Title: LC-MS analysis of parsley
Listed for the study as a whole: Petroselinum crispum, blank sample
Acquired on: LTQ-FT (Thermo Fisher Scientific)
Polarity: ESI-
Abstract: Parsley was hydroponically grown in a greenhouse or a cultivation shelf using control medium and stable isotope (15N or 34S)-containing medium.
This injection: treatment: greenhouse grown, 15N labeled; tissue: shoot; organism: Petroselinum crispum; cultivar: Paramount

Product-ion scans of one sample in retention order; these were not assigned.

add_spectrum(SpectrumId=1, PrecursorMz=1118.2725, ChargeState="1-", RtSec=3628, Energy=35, mzs=[1030.1526, 1073.8079, 1028.5660, 1029.4514, 866.1715, 1031.8372, 359.3544, 1100.3285, 449.1583], intensities=[100.00, 25.32, 11.19, 10.90, 4.85, 3.84, 3.52, 3.19, 3.17])

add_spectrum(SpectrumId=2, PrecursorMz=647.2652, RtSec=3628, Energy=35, mzs=[615.2849, 571.3873, 523.2320, 603.3607, 587.2210], intensities=[100.00, 14.86, 5.50, 3.81, 3.25])

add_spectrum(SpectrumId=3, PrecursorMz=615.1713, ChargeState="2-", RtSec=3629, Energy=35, mzs=[470.1654, 469.1035, 572.1821, 762.2328, 542.8165, 472.2472, 761.2683, 584.6404, 428.2864, 564.8237], intensities=[100.00, 55.81, 47.75, 43.75, 43.53, 34.89, 30.18, 23.95, 23.51, 21.62])

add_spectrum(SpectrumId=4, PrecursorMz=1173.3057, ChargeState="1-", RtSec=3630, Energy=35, mzs=[1130.0925, 1129.2681, 469.0794], intensities=[100.00, 4.37, 4.32])

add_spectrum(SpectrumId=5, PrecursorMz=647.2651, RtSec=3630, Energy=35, mzs=[615.2079, 571.3097, 523.3072], intensities=[100.00, 15.91, 5.81])

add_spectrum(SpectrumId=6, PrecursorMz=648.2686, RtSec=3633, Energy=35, mzs=[616.2946, 615.4717, 572.3147, 524.2390], intensities=[100.00, 28.61, 17.77, 6.44])

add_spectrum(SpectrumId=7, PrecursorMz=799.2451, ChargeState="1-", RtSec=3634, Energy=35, mzs=[631.0974, 587.1215, 563.1825, 605.1805, 755.2772, 545.2352, 546.3484], intensities=[100.00, 90.72, 61.91, 20.59, 17.82, 4.02, 3.07])

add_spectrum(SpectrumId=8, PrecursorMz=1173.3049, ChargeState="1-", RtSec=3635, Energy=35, mzs=[1129.0647, 761.1332], intensities=[100.00, 3.21])

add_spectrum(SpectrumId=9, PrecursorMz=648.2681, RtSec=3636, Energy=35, mzs=[616.2295, 615.2145, 572.3792, 571.3635, 524.3355, 523.3403], intensities=[100.00, 27.27, 12.38, 4.43, 4.11, 3.87])

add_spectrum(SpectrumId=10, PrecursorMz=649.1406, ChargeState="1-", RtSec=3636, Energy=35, mzs=[617.1990, 618.2523, 606.3040, 616.2943, 573.3784, 605.5543, 572.6391, 631.3057, 574.2960, 587.1094], intensities=[100.00, 30.59, 22.85, 12.63, 9.50, 9.06, 6.26, 4.83, 4.51, 4.16])

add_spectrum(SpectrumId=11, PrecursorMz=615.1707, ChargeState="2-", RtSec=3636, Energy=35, mzs=[469.2663, 471.0786, 571.2507, 492.1370, 427.2067, 307.2139, 553.1764, 513.1955, 451.1973, 597.1255], intensities=[100.00, 81.49, 64.26, 42.63, 38.21, 23.07, 21.88, 21.45, 21.17, 20.79])

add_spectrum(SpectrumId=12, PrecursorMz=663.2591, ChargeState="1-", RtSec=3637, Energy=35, mzs=[539.1375, 631.2511, 275.0786, 387.3647, 630.5915, 507.0886, 357.1580, 527.3487, 619.3380, 257.0916], intensities=[100.00, 51.46, 21.79, 12.15, 10.14, 9.33, 8.62, 6.46, 6.41, 6.04])

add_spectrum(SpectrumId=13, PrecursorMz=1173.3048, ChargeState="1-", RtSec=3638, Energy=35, mzs=[1129.0380, 469.1652, 964.9977, 760.9712], intensities=[100.00, 5.47, 4.52, 3.71])

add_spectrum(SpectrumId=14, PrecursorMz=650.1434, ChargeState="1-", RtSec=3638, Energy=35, mzs=[617.2249, 606.3181, 618.3495, 573.2993, 632.0013, 616.1935, 525.2833, 605.5341, 574.3266, 572.1465], intensities=[100.00, 37.79, 35.60, 15.01, 10.82, 8.76, 8.05, 7.39, 5.56, 4.82])

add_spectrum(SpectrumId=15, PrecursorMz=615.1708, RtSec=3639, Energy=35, mzs=[469.2227, 471.2399, 571.3320, 427.2319, 492.3327, 509.2449, 513.2095, 553.2450, 307.0543, 451.2565], intensities=[100.00, 96.88, 69.19, 45.83, 45.00, 35.42, 33.76, 27.56, 26.32, 22.72])

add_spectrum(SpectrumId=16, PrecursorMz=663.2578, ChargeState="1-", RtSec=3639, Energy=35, mzs=[539.2042, 631.2260, 275.1984, 387.3307, 538.5952, 507.2014, 630.4744, 645.1158, 357.0468, 527.3789], intensities=[100.00, 55.47, 33.89, 20.81, 11.76, 11.54, 10.88, 9.95, 9.44, 9.14])

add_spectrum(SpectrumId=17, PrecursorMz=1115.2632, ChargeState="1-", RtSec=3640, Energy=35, mzs=[1027.1030, 1071.0092, 1028.8700], intensities=[100.00, 24.60, 3.25])

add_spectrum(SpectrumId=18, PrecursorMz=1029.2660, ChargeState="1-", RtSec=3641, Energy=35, mzs=[985.0702], intensities=[100.00])

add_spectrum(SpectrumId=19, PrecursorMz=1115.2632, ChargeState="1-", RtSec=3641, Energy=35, mzs=[1028.1389, 1072.0260, 1027.1744, 1071.3274], intensities=[100.00, 28.05, 26.98, 13.38])

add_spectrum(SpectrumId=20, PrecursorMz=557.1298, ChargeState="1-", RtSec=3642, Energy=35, mzs=[513.1746, 534.9885], intensities=[100.00, 6.11])

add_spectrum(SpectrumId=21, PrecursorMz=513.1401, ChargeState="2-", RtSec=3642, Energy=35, mzs=[349.1957, 162.9820, 291.1591, 469.2106, 367.2339, 491.1599, 881.0176, 771.1140, 863.3250, 211.1656], intensities=[100.00, 40.82, 38.94, 36.35, 24.05, 19.56, 15.98, 6.26, 6.18, 5.37])

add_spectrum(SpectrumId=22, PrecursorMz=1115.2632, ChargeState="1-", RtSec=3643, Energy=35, mzs=[1027.1501, 1071.0442, 1028.8544], intensities=[100.00, 25.00, 3.90])

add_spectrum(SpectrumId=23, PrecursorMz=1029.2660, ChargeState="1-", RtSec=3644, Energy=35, mzs=[985.2107, 821.0951], intensities=[100.00, 3.01])

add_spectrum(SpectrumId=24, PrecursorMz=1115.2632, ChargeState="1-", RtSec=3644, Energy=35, mzs=[1028.0938, 1071.9114, 1027.2087, 1071.0016, 1029.9915], intensities=[100.00, 38.01, 35.82, 17.63, 3.32])

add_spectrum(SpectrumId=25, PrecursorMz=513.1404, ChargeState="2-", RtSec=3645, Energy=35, mzs=[349.1198, 163.0379, 291.0452, 367.1663, 469.1747, 491.1364, 881.0948, 659.1423, 211.1790, 863.1942], intensities=[100.00, 46.92, 45.19, 38.23, 32.10, 16.83, 9.38, 7.90, 7.79, 6.60])

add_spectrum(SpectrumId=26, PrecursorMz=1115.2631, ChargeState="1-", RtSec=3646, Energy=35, mzs=[1029.2034, 1073.1088, 1028.3855, 1072.1406, 1031.2133, 1098.9556, 1087.3617, 865.1099, 1050.7811], intensities=[100.00, 32.10, 14.31, 8.90, 8.81, 7.76, 6.41, 4.52, 3.41])

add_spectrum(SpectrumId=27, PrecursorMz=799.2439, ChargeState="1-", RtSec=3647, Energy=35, mzs=[587.1345, 631.0888, 563.2514, 605.1617, 755.2236, 767.2181, 545.2723, 269.1764, 589.3672], intensities=[100.00, 96.00, 70.31, 36.96, 16.64, 3.90, 3.52, 3.34, 3.29])

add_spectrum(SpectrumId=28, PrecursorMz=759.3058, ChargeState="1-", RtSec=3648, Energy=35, mzs=[715.2979], intensities=[100.00])

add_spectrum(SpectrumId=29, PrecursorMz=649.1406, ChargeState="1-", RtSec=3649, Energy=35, mzs=[605.1804, 616.2337, 617.2717, 572.4236, 615.3404, 524.2634], intensities=[100.00, 86.87, 22.44, 9.01, 6.67, 5.27])

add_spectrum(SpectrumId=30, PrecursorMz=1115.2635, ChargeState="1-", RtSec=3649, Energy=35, mzs=[1029.0931, 1072.8650, 1071.9819, 609.0414, 1031.0092, 1026.9911, 797.4629, 987.2426, 840.4269, 660.1401], intensities=[100.00, 41.80, 8.65, 6.12, 5.07, 5.06, 4.95, 4.20, 3.90, 3.84])

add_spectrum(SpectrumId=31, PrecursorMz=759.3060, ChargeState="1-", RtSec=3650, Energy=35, mzs=[715.2902], intensities=[100.00])

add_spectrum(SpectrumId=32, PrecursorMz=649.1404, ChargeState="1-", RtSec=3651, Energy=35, mzs=[605.2147, 616.2996, 604.5886, 617.3539, 615.6389, 572.3204, 631.2839, 573.3527], intensities=[100.00, 47.58, 12.23, 11.62, 8.38, 5.90, 4.56, 4.35])

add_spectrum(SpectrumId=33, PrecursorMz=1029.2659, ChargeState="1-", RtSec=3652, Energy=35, mzs=[986.0566, 985.3341, 822.2321], intensities=[100.00, 12.56, 3.59])

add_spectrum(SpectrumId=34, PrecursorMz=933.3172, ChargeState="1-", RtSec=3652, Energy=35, mzs=[757.3401, 415.2710, 799.2214, 397.1069, 417.3054, 355.1377, 889.3265, 295.1606, 739.3627, 485.3805], intensities=[100.00, 24.05, 19.95, 18.49, 17.88, 14.50, 11.01, 9.42, 7.09, 6.24])

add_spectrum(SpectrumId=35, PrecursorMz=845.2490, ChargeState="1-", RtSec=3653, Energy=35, mzs=[827.3331, 669.4642, 545.1553, 651.0927, 780.9485, 826.3112, 563.4127, 351.1173, 801.4488, 639.3485], intensities=[100.00, 64.26, 46.39, 40.06, 36.67, 32.74, 28.12, 23.91, 23.21, 21.64])

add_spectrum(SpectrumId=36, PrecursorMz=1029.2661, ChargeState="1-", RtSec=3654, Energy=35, mzs=[986.2178, 985.3856, 822.1104], intensities=[100.00, 22.52, 3.26])

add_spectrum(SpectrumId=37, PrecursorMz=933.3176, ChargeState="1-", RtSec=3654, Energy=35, mzs=[757.3325, 397.1520, 415.2634, 355.1546, 889.2491, 799.1187, 295.0273, 417.3898, 739.2273, 499.2505], intensities=[100.00, 27.78, 20.47, 12.98, 12.57, 12.13, 11.44, 10.55, 9.56, 5.09])

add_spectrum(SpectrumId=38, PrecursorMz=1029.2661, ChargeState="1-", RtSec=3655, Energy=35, mzs=[987.1641], intensities=[100.00])

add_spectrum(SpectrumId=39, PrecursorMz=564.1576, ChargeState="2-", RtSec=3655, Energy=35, mzs=[270.0828, 269.1373, 491.2470, 533.3171, 291.1885, 367.1561, 469.1458, 761.0390, 717.1387, 492.2377], intensities=[100.00, 71.00, 65.04, 53.86, 47.19, 44.14, 42.33, 33.18, 24.24, 21.62])

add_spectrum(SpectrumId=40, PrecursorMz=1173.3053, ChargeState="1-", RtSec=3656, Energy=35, mzs=[1131.1794, 1157.3727, 718.0422, 470.2144, 719.0946, 763.2835, 469.0262, 1143.9376, 1012.5471, 1113.2888], intensities=[100.00, 16.94, 13.12, 13.04, 11.08, 9.52, 9.09, 5.10, 4.64, 4.13])

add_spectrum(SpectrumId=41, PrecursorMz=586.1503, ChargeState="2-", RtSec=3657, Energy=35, mzs=[564.2066, 541.2634, 542.2998], intensities=[100.00, 4.07, 3.02])

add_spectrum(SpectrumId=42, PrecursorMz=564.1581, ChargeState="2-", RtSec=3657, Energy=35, mzs=[269.0771, 431.1898, 270.1309, 491.2248, 291.1055, 533.2125, 367.1278, 761.1848, 432.2390, 469.1169], intensities=[100.00, 17.30, 16.14, 14.75, 9.09, 8.60, 5.84, 5.09, 4.44, 4.42])

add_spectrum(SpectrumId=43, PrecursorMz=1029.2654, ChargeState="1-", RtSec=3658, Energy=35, mzs=[987.3024, 986.6687, 941.5028, 945.3092, 942.4385], intensities=[100.00, 43.87, 8.80, 4.77, 4.35])

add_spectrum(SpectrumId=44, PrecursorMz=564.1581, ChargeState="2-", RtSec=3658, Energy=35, mzs=[491.3383, 270.0692, 269.0783, 533.0840, 291.1560, 367.1768, 469.1550, 983.0494, 533.7952, 492.2415], intensities=[100.00, 84.57, 71.39, 51.27, 46.41, 44.07, 39.31, 24.46, 24.44, 23.57])

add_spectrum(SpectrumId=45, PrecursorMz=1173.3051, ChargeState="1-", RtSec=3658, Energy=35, mzs=[1131.0271, 569.5385, 763.1633, 1088.8855, 369.2030, 762.2719, 899.6465, 717.6532, 470.2165, 1143.4825], intensities=[100.00, 14.07, 11.21, 9.02, 7.81, 7.36, 7.00, 6.68, 5.61, 5.50])

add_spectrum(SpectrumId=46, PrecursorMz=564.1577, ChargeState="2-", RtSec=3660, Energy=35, mzs=[269.1027, 431.1349, 270.0469, 491.3100, 533.2345, 291.1525, 367.2147, 469.1779, 983.0104, 761.2292], intensities=[100.00, 18.25, 16.83, 14.20, 8.32, 8.15, 7.64, 7.07, 6.20, 5.88])

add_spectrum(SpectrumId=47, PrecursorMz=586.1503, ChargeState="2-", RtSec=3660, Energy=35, mzs=[564.1903, 255.1129], intensities=[100.00, 3.88])

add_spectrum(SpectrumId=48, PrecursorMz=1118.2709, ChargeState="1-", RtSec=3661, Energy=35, mzs=[1030.1270, 1073.7556, 1029.0593, 836.7343, 541.9885, 1038.1151, 502.1757, 1072.9216, 635.3265, 995.3447], intensities=[100.00, 27.51, 21.28, 9.58, 7.90, 7.65, 6.92, 6.33, 5.75, 4.47])

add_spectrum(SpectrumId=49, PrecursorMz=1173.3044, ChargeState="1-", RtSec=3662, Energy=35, mzs=[1130.2981, 1129.6414, 761.0588, 718.2115, 717.2924, 762.0469, 469.3192, 1156.2523, 1112.3667, 588.0040], intensities=[100.00, 19.69, 16.64, 7.47, 7.28, 6.93, 6.43, 5.85, 5.75, 4.01])

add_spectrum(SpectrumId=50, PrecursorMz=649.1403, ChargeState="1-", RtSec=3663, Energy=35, mzs=[299.0867, 298.0667, 284.0193, 633.1821, 282.9779, 285.1299, 255.0537, 607.3482, 271.2141, 327.0240], intensities=[100.00, 54.69, 45.07, 27.71, 24.34, 20.58, 19.15, 16.69, 12.05, 11.23])

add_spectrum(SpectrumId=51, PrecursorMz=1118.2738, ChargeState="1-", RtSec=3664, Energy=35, mzs=[1030.2120, 1099.6578, 1074.0002, 797.8763, 1095.8984, 1039.3534, 1056.2424, 1076.1555, 1100.6736, 699.5374], intensities=[100.00, 46.61, 25.73, 20.79, 15.36, 13.00, 9.53, 9.31, 8.84, 8.09])

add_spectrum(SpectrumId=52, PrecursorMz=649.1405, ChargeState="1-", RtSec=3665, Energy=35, mzs=[299.1506, 298.0788, 284.0663, 283.0600, 285.1695, 255.1191, 271.1270, 633.3124, 297.0490, 607.3107], intensities=[100.00, 61.77, 48.41, 29.05, 21.06, 21.00, 15.78, 12.43, 12.01, 11.38])

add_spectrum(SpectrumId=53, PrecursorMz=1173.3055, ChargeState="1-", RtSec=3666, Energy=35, mzs=[1130.0586, 469.0341, 762.2034, 983.8950, 717.2008, 660.3339, 718.2043, 898.4396, 1112.2618, 1155.9825], intensities=[100.00, 19.73, 15.76, 8.50, 7.24, 6.72, 6.71, 5.30, 5.26, 5.16])

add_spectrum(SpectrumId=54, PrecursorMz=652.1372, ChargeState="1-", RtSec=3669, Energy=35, mzs=[299.1177, 284.1388, 298.0632, 300.1866, 285.1382, 283.1026, 254.9874, 633.3010, 256.1542, 271.0205], intensities=[100.00, 53.61, 41.94, 36.77, 30.98, 21.84, 15.06, 13.21, 12.87, 11.18])

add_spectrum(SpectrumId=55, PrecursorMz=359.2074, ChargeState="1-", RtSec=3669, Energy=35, mzs=[327.2085, 341.1499, 343.2707, 315.1645, 331.1819], intensities=[100.00, 34.96, 6.01, 5.55, 3.45])

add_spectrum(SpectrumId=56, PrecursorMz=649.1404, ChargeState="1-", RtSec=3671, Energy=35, mzs=[606.3273, 299.1426, 605.4749, 298.0771, 255.0799, 284.1576, 283.1671, 285.0824, 631.7674, 427.6587], intensities=[100.00, 35.96, 18.40, 16.65, 12.56, 12.07, 10.23, 4.84, 4.83, 4.71])

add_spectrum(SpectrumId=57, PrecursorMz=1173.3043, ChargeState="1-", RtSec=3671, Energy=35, mzs=[1129.0853, 469.0432, 965.0083, 658.9395, 1087.2273, 717.1482, 899.6788, 1155.7841, 897.3638, 760.9305], intensities=[100.00, 30.42, 10.31, 9.97, 9.32, 7.86, 6.56, 6.12, 5.61, 4.93])

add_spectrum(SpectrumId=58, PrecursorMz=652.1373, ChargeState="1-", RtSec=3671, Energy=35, mzs=[299.0892, 300.2026, 298.0970, 284.1027, 285.0311, 254.9808, 283.2994, 286.2120, 633.2335, 271.1352], intensities=[100.00, 46.85, 43.80, 33.08, 29.69, 20.59, 19.54, 13.54, 12.08, 11.13])

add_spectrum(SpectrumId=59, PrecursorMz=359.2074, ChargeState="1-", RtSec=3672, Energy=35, mzs=[327.2070, 341.2322, 343.2697, 315.1241, 299.2437, 297.1632], intensities=[100.00, 30.10, 5.71, 4.39, 3.36, 3.26])

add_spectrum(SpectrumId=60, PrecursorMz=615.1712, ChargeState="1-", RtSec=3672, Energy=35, mzs=[471.2405, 469.1187, 571.1553, 427.2066, 553.1356, 513.0695, 509.2078, 451.1557, 325.1490, 596.4150], intensities=[100.00, 97.07, 65.77, 39.75, 27.73, 26.73, 14.18, 13.06, 11.27, 10.82])
